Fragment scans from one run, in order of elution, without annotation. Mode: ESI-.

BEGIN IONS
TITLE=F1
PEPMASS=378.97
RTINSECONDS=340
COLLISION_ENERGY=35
340.99 100
232.77 26
342.02 18
178.92 16
343.07 14
194.96 10
161.00 10
262.81 9
221.03 4
280.79 4
END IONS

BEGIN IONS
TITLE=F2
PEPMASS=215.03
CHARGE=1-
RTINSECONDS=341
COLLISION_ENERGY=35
178.96 100
152.92 22
140.05 10
180.25 8
96.90 8
142.89 5
99.89 5
159.33 4
160.67 4
118.80 3
END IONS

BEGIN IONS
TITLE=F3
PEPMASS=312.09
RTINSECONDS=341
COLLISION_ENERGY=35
131.98 100
130.93 72
294.61 23
176.85 13
292.79 13
214.08 11
178.90 11
151.08 11
112.84 8
142.96 7
END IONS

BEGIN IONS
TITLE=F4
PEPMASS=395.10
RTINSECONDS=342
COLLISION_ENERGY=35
258.92 100
194.91 86
375.84 64
377.88 42
260.04 37
177.00 33
298.01 15
295.88 14
214.51 13
376.85 13
END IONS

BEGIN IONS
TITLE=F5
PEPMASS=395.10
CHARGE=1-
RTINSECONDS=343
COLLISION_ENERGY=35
194.86 100
258.98 90
377.74 50
215.02 37
375.79 30
376.80 27
260.00 22
176.95 20
297.97 15
296.96 12
END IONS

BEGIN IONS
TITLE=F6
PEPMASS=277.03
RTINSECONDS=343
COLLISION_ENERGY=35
96.85 100
238.97 2
78.84 1
END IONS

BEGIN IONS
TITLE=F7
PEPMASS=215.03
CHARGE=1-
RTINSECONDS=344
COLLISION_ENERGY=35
178.96 100
179.99 7
143.24 4
118.81 3
160.71 2
88.63 1
END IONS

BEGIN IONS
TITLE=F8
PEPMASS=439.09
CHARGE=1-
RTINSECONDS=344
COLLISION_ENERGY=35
259.05 100
341.04 71
277.04 37
421.07 28
342.18 8
179.07 7
160.69 5
221.20 2
419.99 2
422.03 2
END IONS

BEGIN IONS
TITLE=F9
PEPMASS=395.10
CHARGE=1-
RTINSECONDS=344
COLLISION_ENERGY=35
215.06 100
259.03 56
377.85 30
376.87 19
297.10 12
375.72 10
259.98 6
232.91 5
275.98 4
304.00 4
END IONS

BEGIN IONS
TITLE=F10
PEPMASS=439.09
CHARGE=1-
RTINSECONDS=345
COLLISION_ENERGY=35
258.85 100
341.11 60
276.96 41
420.93 32
341.98 13
179.11 6
387.05 3
161.07 3
339.91 3
260.03 2
END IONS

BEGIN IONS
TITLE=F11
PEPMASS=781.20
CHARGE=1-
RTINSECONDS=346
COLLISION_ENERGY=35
438.94 100
END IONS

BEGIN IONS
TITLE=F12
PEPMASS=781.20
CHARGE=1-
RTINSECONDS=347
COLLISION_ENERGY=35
438.94 100
END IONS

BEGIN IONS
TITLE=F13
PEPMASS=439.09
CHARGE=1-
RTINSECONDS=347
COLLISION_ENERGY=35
258.98 100
341.05 78
276.99 52
421.12 37
341.96 11
422.41 5
277.87 5
179.01 4
161.16 3
401.28 1
END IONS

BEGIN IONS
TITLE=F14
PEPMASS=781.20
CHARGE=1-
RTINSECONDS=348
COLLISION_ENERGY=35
439.00 100
END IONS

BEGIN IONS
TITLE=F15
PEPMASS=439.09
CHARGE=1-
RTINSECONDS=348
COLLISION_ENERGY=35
259.05 100
341.07 72
277.00 54
420.98 45
342.05 15
178.99 9
259.76 3
267.21 3
260.50 2
160.92 2
END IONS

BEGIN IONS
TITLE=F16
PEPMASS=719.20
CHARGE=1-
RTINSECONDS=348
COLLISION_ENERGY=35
376.92 100
341.00 11
END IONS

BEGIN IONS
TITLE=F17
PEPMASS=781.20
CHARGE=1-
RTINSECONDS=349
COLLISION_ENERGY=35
439.03 100
END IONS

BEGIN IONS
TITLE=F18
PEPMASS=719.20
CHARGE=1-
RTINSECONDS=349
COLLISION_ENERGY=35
376.98 100
341.00 10
END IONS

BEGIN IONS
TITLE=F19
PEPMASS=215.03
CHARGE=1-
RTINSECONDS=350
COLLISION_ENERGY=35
178.92 100
179.90 7
160.99 5
143.01 3
88.95 1
END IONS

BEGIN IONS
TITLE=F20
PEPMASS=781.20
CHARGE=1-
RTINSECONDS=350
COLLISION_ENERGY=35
438.93 100
END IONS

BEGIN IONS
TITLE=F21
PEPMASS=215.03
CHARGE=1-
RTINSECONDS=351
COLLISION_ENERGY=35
178.97 100
180.03 6
161.04 5
119.04 2
143.08 1
END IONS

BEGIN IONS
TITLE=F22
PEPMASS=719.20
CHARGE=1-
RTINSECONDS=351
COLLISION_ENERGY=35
377.01 100
340.99 10
END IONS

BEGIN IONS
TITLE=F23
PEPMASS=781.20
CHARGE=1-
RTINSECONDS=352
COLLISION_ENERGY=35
439.05 100
END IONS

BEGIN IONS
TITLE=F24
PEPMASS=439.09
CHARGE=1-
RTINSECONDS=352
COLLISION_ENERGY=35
258.84 100
421.01 59
341.12 55
276.95 17
342.00 5
250.98 5
259.68 3
290.99 1
END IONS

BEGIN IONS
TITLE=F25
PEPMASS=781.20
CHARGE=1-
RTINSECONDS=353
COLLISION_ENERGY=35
439.06 100
END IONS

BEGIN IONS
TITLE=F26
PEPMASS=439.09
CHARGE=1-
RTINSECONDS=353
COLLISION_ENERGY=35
258.99 100
341.13 43
277.07 37
420.94 33
342.19 7
421.89 4
276.46 2
179.95 2
259.98 1
179.08 1
END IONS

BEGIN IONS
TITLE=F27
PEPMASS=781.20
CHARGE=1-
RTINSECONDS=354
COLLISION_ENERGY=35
439.10 100
END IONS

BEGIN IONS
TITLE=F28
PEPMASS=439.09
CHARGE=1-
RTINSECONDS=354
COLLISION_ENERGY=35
258.96 100
340.97 93
421.08 36
277.01 35
422.03 18
278.11 7
342.28 3
260.04 3
404.00 3
208.29 2
END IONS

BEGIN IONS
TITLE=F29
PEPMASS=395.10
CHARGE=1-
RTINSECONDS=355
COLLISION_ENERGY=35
215.01 100
297.13 11
258.99 10
305.20 9
253.86 7
272.40 7
247.27 6
376.99 6
332.10 6
306.02 5
END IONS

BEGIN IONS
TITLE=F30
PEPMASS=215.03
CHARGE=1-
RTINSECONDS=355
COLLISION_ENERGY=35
178.88 100
179.95 6
161.00 6
142.97 3
119.03 1
END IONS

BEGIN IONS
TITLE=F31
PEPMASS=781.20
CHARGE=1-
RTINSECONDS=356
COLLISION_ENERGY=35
438.95 100
END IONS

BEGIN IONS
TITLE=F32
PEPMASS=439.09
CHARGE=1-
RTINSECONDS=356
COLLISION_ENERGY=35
258.99 100
341.10 58
420.95 37
276.99 26
342.21 8
404.13 4
403.00 4
421.87 3
END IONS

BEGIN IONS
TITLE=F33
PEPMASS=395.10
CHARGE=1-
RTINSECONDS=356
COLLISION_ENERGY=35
214.91 100
304.98 19
296.99 17
272.01 15
259.05 13
375.15 12
273.11 12
255.06 8
295.82 7
305.99 6
END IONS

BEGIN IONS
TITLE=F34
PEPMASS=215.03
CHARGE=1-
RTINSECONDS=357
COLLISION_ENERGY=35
178.90 100
179.99 7
161.06 6
142.99 2
118.92 1
END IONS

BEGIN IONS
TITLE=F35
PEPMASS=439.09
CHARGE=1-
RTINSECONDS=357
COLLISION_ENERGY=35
258.94 100
341.09 61
420.98 27
277.05 26
278.01 6
391.56 5
161.06 5
340.42 4
341.86 4
344.89 3
END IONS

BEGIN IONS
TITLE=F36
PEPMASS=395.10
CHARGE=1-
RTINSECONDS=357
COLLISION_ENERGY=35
215.05 100
259.06 48
297.26 40
305.23 39
331.94 34
378.04 33
272.08 32
375.83 31
376.89 31
254.17 28
END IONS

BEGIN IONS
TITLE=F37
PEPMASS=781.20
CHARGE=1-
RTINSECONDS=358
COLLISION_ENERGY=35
439.03 100
680.95 4
436.94 1
END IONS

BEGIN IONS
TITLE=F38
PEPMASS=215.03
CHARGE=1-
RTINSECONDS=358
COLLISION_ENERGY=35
178.94 100
179.99 7
160.90 6
142.98 2
118.89 2
148.97 1
END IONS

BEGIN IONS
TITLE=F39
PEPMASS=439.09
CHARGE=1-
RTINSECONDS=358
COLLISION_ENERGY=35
259.00 100
341.04 75
420.96 47
276.95 36
342.14 11
340.42 8
232.96 4
161.24 3
179.05 3
260.22 3
END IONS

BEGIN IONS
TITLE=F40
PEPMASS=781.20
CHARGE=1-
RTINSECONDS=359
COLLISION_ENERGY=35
438.96 100
680.92 8
681.96 1
436.97 1
683.03 1
END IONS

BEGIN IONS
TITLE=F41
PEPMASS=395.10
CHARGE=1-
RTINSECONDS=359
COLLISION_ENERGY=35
259.05 100
375.86 92
304.93 70
305.82 58
377.87 56
272.13 53
394.75 44
215.02 40
304.05 38
295.86 38
END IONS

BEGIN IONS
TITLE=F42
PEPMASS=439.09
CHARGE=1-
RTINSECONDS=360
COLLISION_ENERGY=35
259.03 100
341.01 55
276.86 37
421.10 31
421.93 8
342.17 8
419.82 4
278.23 4
340.05 2
198.95 2
END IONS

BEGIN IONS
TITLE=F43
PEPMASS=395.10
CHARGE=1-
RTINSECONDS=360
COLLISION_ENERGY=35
304.98 100
376.84 70
376.10 63
272.07 60
259.05 57
297.09 43
295.92 37
273.03 36
305.91 34
359.03 33
END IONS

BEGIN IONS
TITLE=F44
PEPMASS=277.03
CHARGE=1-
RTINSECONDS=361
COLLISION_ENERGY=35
96.79 100
238.94 2
178.99 1
END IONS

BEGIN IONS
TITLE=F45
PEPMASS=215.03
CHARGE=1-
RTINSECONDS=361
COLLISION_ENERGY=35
178.85 100
179.87 5
160.93 5
143.07 2
118.90 2
END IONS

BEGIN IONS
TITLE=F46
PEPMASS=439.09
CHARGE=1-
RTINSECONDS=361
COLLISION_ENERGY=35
259.03 100
276.96 46
341.12 42
421.04 29
342.26 11
422.07 9
402.70 5
257.88 4
263.27 3
347.43 3
END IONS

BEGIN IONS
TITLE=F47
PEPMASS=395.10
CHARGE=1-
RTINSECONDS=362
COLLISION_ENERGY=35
305.10 100
258.96 92
376.79 84
272.11 39
377.86 37
273.08 36
375.87 35
322.08 30
214.82 29
334.93 26
END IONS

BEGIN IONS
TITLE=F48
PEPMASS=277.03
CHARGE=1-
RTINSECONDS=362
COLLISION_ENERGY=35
96.81 100
179.05 1
78.85 1
END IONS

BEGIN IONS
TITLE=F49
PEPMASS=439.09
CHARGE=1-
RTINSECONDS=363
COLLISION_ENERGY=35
259.03 100
341.09 51
276.97 24
421.04 24
422.04 5
402.80 5
278.07 5
304.03 4
419.89 3
349.81 3
END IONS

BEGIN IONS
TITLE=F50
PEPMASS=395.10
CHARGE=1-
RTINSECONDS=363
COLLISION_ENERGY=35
305.01 100
258.99 72
214.59 35
296.15 33
376.98 31
376.06 25
334.85 22
272.15 21
273.09 19
365.01 18
END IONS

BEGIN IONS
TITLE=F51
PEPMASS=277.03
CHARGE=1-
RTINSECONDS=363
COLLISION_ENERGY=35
96.80 100
239.03 2
178.96 2
END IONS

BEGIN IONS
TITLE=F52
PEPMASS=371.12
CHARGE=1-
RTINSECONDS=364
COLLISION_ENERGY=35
190.98 100
END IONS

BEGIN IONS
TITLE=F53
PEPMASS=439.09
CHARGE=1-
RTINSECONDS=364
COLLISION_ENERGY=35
258.90 100
421.04 45
341.01 36
277.03 31
342.02 16
301.06 9
421.93 9
259.97 5
358.98 4
302.90 4
END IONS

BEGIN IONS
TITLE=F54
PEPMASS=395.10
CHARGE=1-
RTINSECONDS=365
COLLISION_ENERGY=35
304.96 100
272.13 41
259.07 30
376.80 29
296.85 22
267.04 21
375.90 20
358.79 18
254.03 17
335.02 12
END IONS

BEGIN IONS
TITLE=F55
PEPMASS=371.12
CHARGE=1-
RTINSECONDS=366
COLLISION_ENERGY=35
190.97 100
END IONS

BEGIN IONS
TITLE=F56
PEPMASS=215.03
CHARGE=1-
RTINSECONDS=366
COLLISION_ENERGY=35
178.93 100
180.05 6
160.85 5
142.98 3
118.95 2
131.10 1
END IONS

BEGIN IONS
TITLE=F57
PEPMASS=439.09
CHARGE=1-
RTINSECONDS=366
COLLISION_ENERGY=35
258.98 100
341.02 49
421.03 43
277.01 20
422.01 12
402.94 11
191.07 9
341.93 6
208.91 6
300.78 6
END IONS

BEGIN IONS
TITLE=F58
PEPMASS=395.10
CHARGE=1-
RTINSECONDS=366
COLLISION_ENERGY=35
272.07 100
304.94 96
254.11 61
375.90 38
376.89 38
258.95 27
214.98 24
296.88 22
295.89 18
274.10 16
END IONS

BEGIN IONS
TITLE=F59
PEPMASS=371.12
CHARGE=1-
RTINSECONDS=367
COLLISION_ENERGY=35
190.98 100
232.91 1
352.94 1
END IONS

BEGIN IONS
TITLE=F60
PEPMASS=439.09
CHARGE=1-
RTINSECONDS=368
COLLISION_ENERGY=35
258.99 100
340.96 73
421.04 41
276.93 36
402.89 18
280.71 16
191.07 15
303.14 11
322.68 9
342.00 9
END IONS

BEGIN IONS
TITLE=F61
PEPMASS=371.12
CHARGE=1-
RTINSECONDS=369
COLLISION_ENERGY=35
191.01 100
352.72 7
335.00 6
232.99 3
294.97 1
256.04 1
324.98 1
333.02 1
END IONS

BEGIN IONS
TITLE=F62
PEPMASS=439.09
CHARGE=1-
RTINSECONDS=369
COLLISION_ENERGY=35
259.00 100
340.84 100
420.96 63
276.91 49
191.04 39
402.82 25
208.99 13
279.96 12
341.99 11
401.81 10
END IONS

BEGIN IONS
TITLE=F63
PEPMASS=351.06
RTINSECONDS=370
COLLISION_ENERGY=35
192.98 100
192.10 40
190.96 20
157.01 12
170.94 11
332.76 8
305.93 5
267.06 5
331.71 4
314.92 3
END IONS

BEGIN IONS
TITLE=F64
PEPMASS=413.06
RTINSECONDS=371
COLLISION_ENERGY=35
254.83 100
232.93 65
394.88 58
369.84 42
191.22 38
337.01 30
309.85 28
394.14 26
297.86 24
276.96 14
END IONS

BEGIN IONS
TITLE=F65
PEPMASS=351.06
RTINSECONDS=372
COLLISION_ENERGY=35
192.87 100
192.20 21
157.09 11
170.86 10
190.96 10
332.93 5
209.07 3
313.13 3
306.09 2
267.18 2
END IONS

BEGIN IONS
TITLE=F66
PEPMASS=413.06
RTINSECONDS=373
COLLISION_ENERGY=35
337.12 100
254.98 92
337.96 63
394.82 62
232.92 60
314.75 35
232.12 34
393.73 24
191.12 23
323.03 17
END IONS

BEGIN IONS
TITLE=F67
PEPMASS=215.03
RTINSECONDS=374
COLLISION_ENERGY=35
178.90 100
180.00 7
160.90 5
142.90 3
118.83 2
196.87 1
END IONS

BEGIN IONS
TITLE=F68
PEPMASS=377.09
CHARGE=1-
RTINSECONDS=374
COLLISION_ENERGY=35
340.98 100
306.02 71
214.92 12
342.10 12
219.06 8
272.09 6
218.43 3
287.95 2
360.07 2
254.11 2
END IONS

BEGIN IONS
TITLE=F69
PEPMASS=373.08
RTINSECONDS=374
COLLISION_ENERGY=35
214.88 100
193.03 55
190.96 47
334.93 40
191.92 35
149.00 30
336.14 28
337.00 25
354.92 24
299.99 19
END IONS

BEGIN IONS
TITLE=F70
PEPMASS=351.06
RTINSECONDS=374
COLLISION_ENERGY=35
192.84 100
170.84 42
192.13 12
157.02 10
332.88 8
266.90 7
312.13 5
306.06 5
314.93 5
312.98 5
END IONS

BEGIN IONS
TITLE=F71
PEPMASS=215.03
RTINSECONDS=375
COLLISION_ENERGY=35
178.98 100
161.00 6
179.98 5
196.74 3
173.10 2
142.97 2
119.05 2
149.06 1
88.92 1
131.06 1
END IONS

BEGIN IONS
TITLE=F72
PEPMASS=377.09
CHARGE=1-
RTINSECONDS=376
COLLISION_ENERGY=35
306.05 100
340.97 68
341.99 10
214.99 7
272.05 6
218.86 6
360.05 4
287.87 4
254.09 3
303.07 1
END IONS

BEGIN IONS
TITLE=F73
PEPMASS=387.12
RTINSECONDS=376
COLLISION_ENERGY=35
341.01 100
342.03 7
350.78 1
347.91 1
END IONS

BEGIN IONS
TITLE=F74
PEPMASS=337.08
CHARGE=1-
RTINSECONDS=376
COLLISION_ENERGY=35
276.94 100
156.95 14
278.08 9
318.93 2
178.98 2
112.98 1
114.95 1
175.05 1
209.05 1
238.88 1
END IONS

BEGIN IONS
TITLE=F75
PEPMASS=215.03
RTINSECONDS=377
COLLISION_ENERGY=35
178.89 100
180.00 8
160.98 5
196.81 3
142.90 2
173.08 2
118.88 2
88.93 1
END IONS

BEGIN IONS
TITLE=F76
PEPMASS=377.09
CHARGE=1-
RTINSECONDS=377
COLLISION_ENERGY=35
305.94 100
341.02 51
272.10 7
342.05 6
288.00 4
218.85 4
360.10 4
215.05 4
253.99 2
303.03 1
END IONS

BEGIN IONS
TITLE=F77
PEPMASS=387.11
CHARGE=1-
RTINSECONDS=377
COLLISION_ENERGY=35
341.07 100
342.17 7
END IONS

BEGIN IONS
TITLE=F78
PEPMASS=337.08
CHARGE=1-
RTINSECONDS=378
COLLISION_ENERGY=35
276.98 100
156.96 16
278.02 12
175.06 4
239.15 3
113.01 2
178.98 2
318.85 2
168.92 2
115.01 1
END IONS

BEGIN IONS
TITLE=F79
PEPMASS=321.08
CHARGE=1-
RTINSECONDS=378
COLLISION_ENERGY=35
302.91 100
210.89 39
174.97 27
279.10 9
96.87 4
303.99 3
138.89 2
150.97 1
216.97 1
END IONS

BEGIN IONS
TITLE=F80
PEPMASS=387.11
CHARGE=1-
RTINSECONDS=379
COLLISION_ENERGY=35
340.99 100
END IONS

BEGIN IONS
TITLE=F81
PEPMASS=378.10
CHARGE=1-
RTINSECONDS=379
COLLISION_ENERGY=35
305.96 100
341.01 57
274.97 14
306.95 11
271.99 6
342.04 5
360.02 5
215.05 4
218.99 3
361.03 2
END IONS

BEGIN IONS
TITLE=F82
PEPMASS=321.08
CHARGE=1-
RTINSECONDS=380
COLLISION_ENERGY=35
302.88 100
174.95 27
210.92 19
303.97 7
279.10 3
96.80 2
176.00 1
211.94 1
END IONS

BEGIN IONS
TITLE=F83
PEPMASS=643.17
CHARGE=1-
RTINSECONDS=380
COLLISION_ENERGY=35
320.98 100
302.92 32
624.92 5
539.14 2
217.02 1
END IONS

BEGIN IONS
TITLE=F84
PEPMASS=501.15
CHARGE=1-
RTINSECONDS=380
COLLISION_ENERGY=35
320.94 100
302.98 7
322.09 3
174.94 1
END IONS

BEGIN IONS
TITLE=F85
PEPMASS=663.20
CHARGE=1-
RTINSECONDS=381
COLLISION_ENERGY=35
320.87 100
303.00 29
601.24 2
321.98 1
END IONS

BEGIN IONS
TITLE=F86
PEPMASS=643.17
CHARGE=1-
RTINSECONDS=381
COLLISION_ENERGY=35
320.96 100
302.91 26
217.02 1
END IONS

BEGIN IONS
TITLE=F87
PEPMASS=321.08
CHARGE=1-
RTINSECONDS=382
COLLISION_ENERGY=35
302.85 100
174.92 26
211.08 7
303.99 7
279.12 2
216.95 1
END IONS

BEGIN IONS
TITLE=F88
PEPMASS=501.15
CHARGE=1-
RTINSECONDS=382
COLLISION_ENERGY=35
320.87 100
302.95 6
322.05 3
175.01 1
464.79 1
END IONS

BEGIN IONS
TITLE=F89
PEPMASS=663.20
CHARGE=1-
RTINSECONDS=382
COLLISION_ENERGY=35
320.94 100
302.92 27
644.67 2
557.08 1
601.47 1
END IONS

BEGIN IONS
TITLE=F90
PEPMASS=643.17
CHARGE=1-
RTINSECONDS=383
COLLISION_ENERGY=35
320.92 100
302.86 28
END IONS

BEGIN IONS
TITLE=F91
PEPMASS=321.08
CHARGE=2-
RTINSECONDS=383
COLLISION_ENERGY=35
302.89 100
175.04 25
304.01 5
210.92 3
217.02 2
END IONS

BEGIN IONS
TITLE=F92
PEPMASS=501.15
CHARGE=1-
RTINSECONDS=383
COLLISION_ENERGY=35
320.91 100
303.01 7
321.93 2
175.06 2
464.75 1
END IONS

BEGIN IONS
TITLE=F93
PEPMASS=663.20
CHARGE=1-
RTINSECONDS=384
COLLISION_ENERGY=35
320.95 100
302.94 31
601.36 3
558.81 1
644.86 1
557.26 1
216.91 1
564.87 1
END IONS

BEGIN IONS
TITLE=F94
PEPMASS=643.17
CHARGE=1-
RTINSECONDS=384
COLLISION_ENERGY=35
320.92 100
302.96 28
462.85 1
END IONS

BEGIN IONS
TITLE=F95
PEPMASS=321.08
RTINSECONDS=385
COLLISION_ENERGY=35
302.88 100
174.92 26
304.03 5
210.94 3
217.04 1
176.02 1
END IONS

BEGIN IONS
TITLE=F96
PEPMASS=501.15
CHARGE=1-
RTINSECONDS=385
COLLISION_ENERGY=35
320.92 100
302.99 7
322.11 2
174.92 2
END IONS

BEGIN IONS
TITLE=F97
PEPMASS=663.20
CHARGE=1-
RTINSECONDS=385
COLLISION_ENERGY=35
320.96 100
302.89 27
601.43 3
558.87 2
557.90 1
556.93 1
615.50 1
END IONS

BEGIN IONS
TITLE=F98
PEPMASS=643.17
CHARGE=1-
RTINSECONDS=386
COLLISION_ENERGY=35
320.87 100
302.99 25
462.81 1
625.17 1
END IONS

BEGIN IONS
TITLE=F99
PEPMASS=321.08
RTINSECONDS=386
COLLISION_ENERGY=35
302.94 100
174.96 25
303.90 7
210.90 3
217.00 1
END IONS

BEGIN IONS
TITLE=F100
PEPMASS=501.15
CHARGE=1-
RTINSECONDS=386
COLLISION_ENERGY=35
320.97 100
303.01 7
463.88 1
175.04 1
482.71 1
END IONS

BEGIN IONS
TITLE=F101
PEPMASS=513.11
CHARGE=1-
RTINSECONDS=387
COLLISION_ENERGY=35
494.64 100
320.89 76
303.01 8
191.08 1
175.03 1
END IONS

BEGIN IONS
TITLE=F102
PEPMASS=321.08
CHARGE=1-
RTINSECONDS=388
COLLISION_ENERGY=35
302.89 100
175.04 24
304.04 5
274.60 2
210.95 2
216.98 1
END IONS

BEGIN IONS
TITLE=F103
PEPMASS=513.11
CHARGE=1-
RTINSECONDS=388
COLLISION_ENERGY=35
494.71 100
320.98 77
302.96 9
175.06 2
328.22 1
290.15 1
END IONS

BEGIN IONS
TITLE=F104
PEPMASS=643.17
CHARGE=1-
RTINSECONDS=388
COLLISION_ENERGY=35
321.00 100
303.00 25
625.01 10
538.98 4
595.76 3
623.63 2
420.91 2
626.10 1
467.83 1
462.62 1
END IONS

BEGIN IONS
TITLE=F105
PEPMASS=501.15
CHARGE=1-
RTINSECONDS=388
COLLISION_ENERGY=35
320.93 100
454.75 6
402.00 5
481.81 5
302.95 5
463.88 4
482.84 4
453.64 3
403.06 2
464.84 2
END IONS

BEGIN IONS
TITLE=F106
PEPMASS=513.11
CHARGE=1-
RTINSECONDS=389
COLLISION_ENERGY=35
494.63 100
320.85 89
493.96 16
290.91 15
290.05 11
303.06 8
341.11 8
377.92 7
467.81 7
378.93 5
END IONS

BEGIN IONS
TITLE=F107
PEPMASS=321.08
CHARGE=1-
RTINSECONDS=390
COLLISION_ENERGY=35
302.87 100
174.95 25
260.97 20
275.85 18
211.03 13
303.89 6
276.90 4
279.11 4
244.01 3
278.02 3
END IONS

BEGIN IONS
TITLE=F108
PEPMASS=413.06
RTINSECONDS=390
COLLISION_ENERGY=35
394.78 100
220.89 78
393.75 34
324.82 20
217.14 18
369.53 18
380.73 15
215.87 15
314.92 11
238.97 11
END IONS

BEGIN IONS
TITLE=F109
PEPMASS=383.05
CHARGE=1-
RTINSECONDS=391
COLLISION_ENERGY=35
191.02 100
END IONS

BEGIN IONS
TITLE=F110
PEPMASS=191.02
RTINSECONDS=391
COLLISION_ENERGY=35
110.89 100
172.83 27
111.94 5
128.95 2
173.94 2
86.91 1
130.94 1
END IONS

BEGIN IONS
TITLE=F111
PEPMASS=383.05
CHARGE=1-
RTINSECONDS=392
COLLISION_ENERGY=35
190.96 100
END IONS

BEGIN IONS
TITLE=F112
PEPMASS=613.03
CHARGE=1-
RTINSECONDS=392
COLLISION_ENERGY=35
420.82 100
421.97 9
402.85 2
593.01 1
END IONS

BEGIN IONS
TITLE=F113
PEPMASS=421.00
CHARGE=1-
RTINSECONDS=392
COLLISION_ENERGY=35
191.00 100
402.82 9
316.87 4
173.01 2
191.99 1
403.90 1
306.06 1
END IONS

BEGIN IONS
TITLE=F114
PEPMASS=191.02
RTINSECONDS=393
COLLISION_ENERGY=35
110.87 100
172.90 25
111.86 7
173.92 2
128.96 2
END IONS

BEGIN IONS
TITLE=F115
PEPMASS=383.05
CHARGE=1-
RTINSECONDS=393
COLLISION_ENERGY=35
190.97 100
END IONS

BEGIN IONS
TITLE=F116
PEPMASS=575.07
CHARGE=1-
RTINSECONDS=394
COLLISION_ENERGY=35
529.93 100
531.04 19
475.04 16
512.08 12
513.08 4
556.07 4
305.96 4
541.13 3
476.04 3
555.42 3
END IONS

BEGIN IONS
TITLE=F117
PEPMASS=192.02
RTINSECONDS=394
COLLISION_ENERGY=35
110.89 100
172.92 21
111.90 4
128.95 3
130.93 1
END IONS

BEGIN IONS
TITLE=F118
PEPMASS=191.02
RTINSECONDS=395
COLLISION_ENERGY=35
110.89 100
172.89 20
111.95 6
128.90 2
173.96 2
131.02 1
86.93 1
END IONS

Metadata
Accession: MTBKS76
